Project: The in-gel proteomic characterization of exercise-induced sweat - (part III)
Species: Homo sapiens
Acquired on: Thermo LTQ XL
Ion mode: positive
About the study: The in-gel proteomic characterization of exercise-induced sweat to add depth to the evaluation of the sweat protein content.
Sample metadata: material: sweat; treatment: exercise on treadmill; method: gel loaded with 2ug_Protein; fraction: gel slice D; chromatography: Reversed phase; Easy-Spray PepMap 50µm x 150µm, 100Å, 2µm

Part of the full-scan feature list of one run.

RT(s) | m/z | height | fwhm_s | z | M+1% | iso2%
1537 | 639.001 | 6.9e3 | 86 | - | - | -
1537 | 490.976 | 6.6e3 | 107 | - | - | -
1537 | 599.008 | 6.5e3 | 63 | - | - | -
1537 | 566.114 | 6.3e3 | 87 | - | - | -
1537 | 577.045 | 4.5e3 | 62 | - | - | -
1537 | 454.034 | 4.3e3 | 108 | - | - | -
1537 | 648.970 | 3.0e3 | 70 | - | - | -
1544 | 485.050 | 1.4e4 | 179 | - | - | -
1544 | 485.086 | 9.2e3 | 70 | - | - | -
1544 | 684.313 | 8.9e3 | 47 | - | - | -
1544 | 646.978 | 7.9e3 | 102 | - | - | -
1544 | 588.095 | 5.8e3 | 110 | - | - | -
1544 | 652.329 | 3.5e3 | 31 | - | - | -
1544 | 533.764 | 3.2e3 | 103 | - | - | -
1552 | 699.323 | 3.8e4 | 32 | 2 | 78 | -
1552 | 756.344 | 2.5e4 | 24 | 2 | 74 | -
1552 | 1033.961 | 2.4e4 | 32 | 2 | 104 | -
1552 | 866.397 | 2.0e4 | 24 | - | - | -
1552 | 758.016 | 2.0e4 | 32 | 3 | 144 | -
1552 | 873.897 | 1.7e4 | 24 | - | - | -
1552 | 830.380 | 1.3e4 | 55 | - | - | -
1552 | 448.728 | 1.3e4 | 78 | - | - | -
1552 | 670.283 | 4.8e3 | 79 | - | - | -
1552 | 650.790 | 4.6e3 | 93 | - | - | -
1560 | 598.018 | 8.0e3 | 94 | - | - | -
1560 | 455.096 | 6.7e3 | 39 | - | - | -
1560 | 391.161 | 5.8e3 | 55 | - | - | -
1560 | 759.417 | 5.0e3 | 63 | - | - | -
1560 | 628.969 | 4.2e3 | 55 | - | - | -
1560 | 612.995 | 4.2e3 | 55 | - | - | -
1568 | 694.314 | 4.0e4 | 39 | 3 | 98 | -
1568 | 688.385 | 1.6e4 | 47 | 1 | 46 | -
1568 | 643.839 | 7.8e3 | 102 | 2 | 71 | -
1568 | 623.277 | 4.1e3 | 39 | - | - | -
1576 | 876.420 | 3.5e4 | 79 | 1 | 54 | 14
1576 | 924.420 | 1.4e4 | 79 | - | - | -
1576 | 659.317 | 1.1e4 | 23 | 2 | 51 | -
1576 | 518.255 | 1.1e4 | 95 | - | - | -
1576 | 728.853 | 1.1e4 | 31 | - | - | -
1576 | 953.476 | 8.7e3 | 47 | - | - | -
1576 | 898.402 | 6.7e3 | 71 | - | - | -
1576 | 403.229 | 5.8e3 | 118 | - | - | -
1576 | 578.126 | 5.1e3 | 242 | - | - | -
1576 | 401.239 | 3.8e3 | 47 | - | - | -
1583 | 635.985 | 1.9e4 | 63 | - | - | -
1583 | 655.806 | 1.4e4 | 23 | - | - | -
1583 | 896.459 | 1.4e4 | 55 | - | - | -
1583 | 517.270 | 1.2e4 | 31 | - | - | -
1583 | 762.380 | 1.0e4 | 55 | - | - | -
1583 | 698.836 | 9.8e3 | 48 | - | - | -
1583 | 480.754 | 8.6e3 | 242 | - | - | -
1583 | 646.350 | 4.8e3 | 87 | - | - | -
1583 | 696.309 | 4.1e3 | 71 | - | - | -
1583 | 875.497 | 2.5e3 | 71 | - | - | -
1591 | 645.366 | 3.1e4 | 32 | - | - | -
1591 | 887.494 | 3.1e4 | 32 | - | - | -
1591 | 758.450 | 2.6e4 | 32 | - | - | -
1591 | 644.821 | 2.4e4 | 24 | - | - | -
1591 | 1179.600 | 2.1e4 | 32 | 1 | 83 | -
1591 | 1016.535 | 2.1e4 | 32 | - | - | -
1591 | 422.155 | 1.8e4 | 56 | - | - | -
1591 | 438.713 | 1.8e4 | 87 | 2 | 42 | -
1591 | 404.224 | 1.6e4 | 24 | - | - | -
1591 | 601.294 | 1.4e4 | 24 | - | - | -
1591 | 636.319 | 8.8e3 | 117 | - | - | -
1591 | 609.277 | 7.4e3 | 48 | - | - | -
1591 | 490.053 | 2.8e3 | 241 | - | - | -
1591 | 1042.454 | 2.5e3 | 63 | - | - | -
1599 | 856.728 | 3.2e4 | 24 | - | - | -
1599 | 568.290 | 2.4e4 | 24 | - | - | -
1599 | 720.705 | 2.3e4 | 24 | 3 | 69 | -
1599 | 796.414 | 2.0e4 | 33 | 3 | 165 | -
1599 | 628.304 | 9.7e3 | 55 | - | - | -
1599 | 855.430 | 8.7e3 | 24 | - | - | -
1599 | 372.318 | 4.3e3 | 287 | - | - | -
1599 | 771.434 | 3.2e3 | 79 | - | - | -
1607 | 601.507 | 9.5e3 | 24 | - | - | -
1607 | 601.257 | 7.7e3 | 32 | - | - | -
1607 | 965.484 | 7.6e3 | 126 | - | - | -
1607 | 631.802 | 6.4e3 | 219 | - | - | -
1607 | 428.890 | 4.7e3 | 126 | - | - | -
1607 | 845.445 | 4.3e3 | 126 | - | - | -
1607 | 371.228 | 3.3e3 | 71 | - | - | -
1616 | 633.322 | 2.6e4 | 48 | 2 | 62 | -
1616 | 654.341 | 1.9e4 | 24 | - | - | -
1616 | 604.283 | 1.2e4 | 40 | - | - | -
1616 | 423.014 | 9.6e3 | 211 | - | - | -
1616 | 409.035 | 6.0e3 | 134 | - | - | -
1616 | 716.382 | 5.3e3 | 335 | - | - | -
1616 | 698.300 | 4.8e3 | 40 | - | - | -
1616 | 829.879 | 2.7e3 | 55 | - | - | -
1624 | 811.382 | 3.4e4 | 31 | 2 | 79 | -
1624 | 517.308 | 1.7e4 | 71 | 1 | 20 | -
1624 | 657.234 | 6.6e3 | 157 | - | - | -
1624 | 368.008 | 5.3e3 | 220 | - | - | -
1624 | 475.240 | 4.9e3 | 86 | - | - | -
1624 | 546.269 | 3.9e3 | 63 | - | - | -
1624 | 406.172 | 3.8e3 | 56 | - | - | -
1624 | 465.583 | 3.6e3 | 47 | - | - | -
1631 | 705.860 | 5.8e3 | 46 | - | - | -
1639 | 608.321 | 1.6e4 | 71 | - | - | -
1639 | 698.334 | 1.3e4 | 102 | - | - | -
1639 | 667.911 | 8.8e3 | 54 | - | - | -
1639 | 1046.565 | 5.6e3 | 62 | - | - | -
1639 | 740.310 | 5.0e3 | 62 | - | - | -
1639 | 819.380 | 4.8e3 | 63 | - | - | -
1639 | 779.229 | 4.2e3 | 54 | - | - | -
1639 | 400.984 | 2.9e3 | 94 | - | - | -
1647 | 668.854 | 8.1e3 | 46 | - | - | -
1647 | 594.293 | 4.7e3 | 39 | - | - | -
1654 | 601.310 | 2.2e4 | 23 | - | - | -
1654 | 420.998 | 1.9e4 | 237 | - | - | -
1654 | 710.376 | 1.0e4 | 86 | - | - | -
1654 | 890.737 | 8.7e3 | 55 | 3 | 98 | -
1654 | 460.278 | 7.7e3 | 31 | - | - | -
1654 | 683.323 | 4.6e3 | 39 | - | - | -
1654 | 593.318 | 3.9e3 | 78 | - | - | -
1654 | 671.129 | 3.5e3 | 78 | - | - | -
1654 | 593.156 | 3.2e3 | 110 | - | - | -
1662 | 618.520 | 7.4e3 | 47 | - | - | -
1662 | 945.499 | 5.8e3 | 39 | - | - | -
1662 | 627.804 | 4.3e3 | 95 | - | - | -
1662 | 815.433 | 4.1e3 | 46 | - | - | -
1670 | 991.471 | 1.8e4 | 55 | - | - | -
1670 | 705.571 | 1.6e4 | 23 | - | - | -
1670 | 575.311 | 1.4e4 | 23 | 2 | 77 | -
1670 | 564.457 | 1.4e4 | 23 | - | - | -
1670 | 759.396 | 1.2e4 | 23 | - | - | -
1670 | 522.280 | 6.9e3 | 141 | - | - | -
1670 | 581.980 | 6.1e3 | 63 | - | - | -
1670 | 653.291 | 5.9e3 | 87 | - | - | -
1670 | 1045.561 | 4.3e3 | 55 | - | - | -
1678 | 710.878 | 7.7e3 | 149 | - | - | -
1678 | 564.858 | 6.1e3 | 55 | - | - | -
1678 | 863.389 | 5.1e3 | 86 | - | - | -
1678 | 550.259 | 3.1e3 | 70 | - | - | -
1678 | 506.273 | 3.1e3 | 101 | - | - | -
1678 | 355.161 | 2.5e3 | 47 | - | - | -
1686 | 772.062 | 3.5e4 | 24 | 3 | 95 | -
1686 | 547.317 | 2.6e4 | 24 | 3 | 56 | -
1686 | 589.329 | 2.3e4 | 24 | - | - | -
1686 | 820.471 | 2.1e4 | 24 | 2 | 91 | -
1686 | 900.514 | 1.2e4 | 24 | - | - | -
1686 | 617.965 | 1.1e4 | 141 | 3 | 76 | -
1686 | 490.261 | 1.1e4 | 32 | - | - | -
1686 | 564.658 | 9.7e3 | 39 | - | - | -
1686 | 675.534 | 7.4e3 | 55 | - | - | -
1702 | 631.289 | 7.8e3 | 63 | 3 | 153 | -
1702 | 946.933 | 7.2e3 | 47 | - | - | -
1702 | 618.022 | 4.6e3 | 70 | - | - | -
1702 | 1033.961 | 3.6e3 | 55 | - | - | -
1710 | 906.908 | 1.1e4 | 23 | - | - | -
1710 | 594.293 | 6.2e3 | 55 | - | - | -
1710 | 482.261 | 5.8e3 | 47 | - | - | -
1717 | 905.420 | 1.4e4 | 63 | - | - | -
1717 | 857.382 | 5.1e3 | 79 | - | - | -
1725 | 667.672 | 2.5e4 | 23 | - | - | -
1725 | 759.910 | 4.5e3 | 47 | - | - | -
1733 | 547.515 | 3.0e4 | 40 | 2 | 34 | -
1733 | 547.264 | 2.8e4 | 32 | 2 | 65 | -
1733 | 398.250 | 1.7e4 | 55 | - | - | -
1733 | 828.406 | 1.4e4 | 63 | - | - | -
1733 | 526.308 | 1.2e4 | 24 | - | - | -
1733 | 488.046 | 1.1e4 | 47 | - | - | -
1733 | 729.685 | 1.0e4 | 24 | - | - | -
1741 | 932.527 | 3.4e4 | 47 | - | - | -
1741 | 602.321 | 3.3e4 | 32 | - | - | -
1741 | 929.476 | 2.5e4 | 24 | - | - | -
1741 | 358.160 | 2.0e4 | 24 | - | - | -
1741 | 860.889 | 4.1e3 | 71 | - | - | -
1741 | 454.265 | 4.0e3 | 94 | - | - | -
1749 | 775.368 | 2.9e4 | 48 | 2 | 84 | -
1749 | 558.455 | 1.7e4 | 32 | - | - | -
1749 | 805.420 | 9.6e3 | 32 | - | - | -
1749 | 937.990 | 9.2e3 | 174 | - | - | -
1749 | 684.123 | 7.7e3 | 133 | - | - | -
1749 | 558.856 | 7.2e3 | 80 | - | - | -
1749 | 886.473 | 6.9e3 | 79 | - | - | -
1749 | 677.360 | 5.9e3 | 63 | - | - | -
1749 | 400.255 | 5.6e3 | 40 | - | - | -
1749 | 699.824 | 5.1e3 | 47 | - | - | -
1749 | 770.378 | 5.0e3 | 48 | - | - | -
1749 | 441.197 | 4.6e3 | 32 | - | - | -
1757 | 695.352 | 1.3e4 | 56 | - | - | -
1757 | 550.645 | 1.2e4 | 48 | - | - | -
1757 | 809.440 | 9.1e3 | 48 | - | - | -
1757 | 426.013 | 6.1e3 | 125 | - | - | -
1764 | 643.076 | 3.1e4 | 24 | - | - | -
1764 | 838.916 | 2.6e4 | 88 | 2 | 154 | -
1764 | 539.271 | 1.9e4 | 56 | - | - | -
1764 | 862.359 | 1.8e4 | 32 | - | - | -
1764 | 1423.239 | 1.4e4 | 48 | - | - | -
1764 | 605.602 | 6.1e3 | 111 | - | - | -
1764 | 666.327 | 5.9e3 | 56 | - | - | -
1773 | 552.091 | 2.1e4 | 56 | 3 | 131 | -
1773 | 934.463 | 2.0e4 | 40 | 2 | 108 | -
1773 | 768.330 | 1.6e4 | 40 | - | - | -
1773 | 514.261 | 9.4e3 | 64 | - | - | -
1781 | 552.259 | 3.2e4 | 32 | 3 | 51 | -
1781 | 846.471 | 2.8e4 | 32 | 1 | 57 | -
